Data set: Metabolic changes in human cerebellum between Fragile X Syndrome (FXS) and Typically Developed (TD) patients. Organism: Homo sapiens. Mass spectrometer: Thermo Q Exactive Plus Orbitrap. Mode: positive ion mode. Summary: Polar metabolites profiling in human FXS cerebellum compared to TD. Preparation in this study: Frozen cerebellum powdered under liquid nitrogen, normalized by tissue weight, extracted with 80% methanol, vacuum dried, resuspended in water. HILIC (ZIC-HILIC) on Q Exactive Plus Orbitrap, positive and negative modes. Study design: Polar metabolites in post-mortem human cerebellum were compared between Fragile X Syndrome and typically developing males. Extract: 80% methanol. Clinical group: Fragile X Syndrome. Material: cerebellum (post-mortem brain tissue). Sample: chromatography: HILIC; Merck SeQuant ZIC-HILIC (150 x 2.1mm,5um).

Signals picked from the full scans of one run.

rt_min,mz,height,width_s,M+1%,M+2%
9.51,231.098,3.7e5,13,10,-
9.53,142.026,2.7e6,7,3,1
9.53,275.171,1.2e6,10,11,-
9.53,204.134,1.2e6,19,9,-
9.56,234.145,1.5e6,12,10,-
9.56,289.162,8.4e5,12,10,-
9.56,164.008,6.5e5,15,-,-
9.56,283.045,5.0e5,10,-,-
9.58,74.097,7.3e6,9,-,-
9.61,261.156,5.9e5,12,11,-
9.65,104.107,5.4e6,4,-,-
9.65,232.140,2.1e6,16,-,-
9.65,247.129,8.0e5,12,11,-
9.65,90.092,5.0e5,38,-,-
9.68,113.108,2.2e6,13,-,-
9.70,233.149,1.9e6,10,11,-
9.73,335.073,4.2e5,12,12,-
9.75,290.146,1.2e6,12,12,-
9.75,104.071,5.3e5,22,-,-
9.78,122.081,5.3e6,57,5,1
9.78,130.050,7.8e5,18,-,-
9.80,88.076,4.9e6,13,-,-
9.80,233.113,3.6e6,10,10,1
9.82,104.107,3.8e7,9,0,-
9.82,74.097,8.0e6,18,-,-
9.82,105.111,2.1e6,15,2,-
9.82,304.161,1.0e6,15,12,-
9.85,88.076,5.0e6,13,-,-
9.85,113.108,2.3e6,10,-,-
9.85,90.092,5.0e5,12,6,-
9.92,156.991,1.5e6,12,-,-
9.92,132.077,1.1e6,6,-,-
9.97,276.155,5.3e5,13,11,-
10.09,132.077,2.3e7,4,5,1
10.09,88.076,5.0e6,26,-,-
10.09,113.108,2.2e6,16,-,-
10.09,258.110,1.3e6,4,-,-
10.09,147.076,6.9e5,22,-,-
10.09,111.092,4.9e5,80,-,-
10.14,74.097,6.3e6,10,-,-
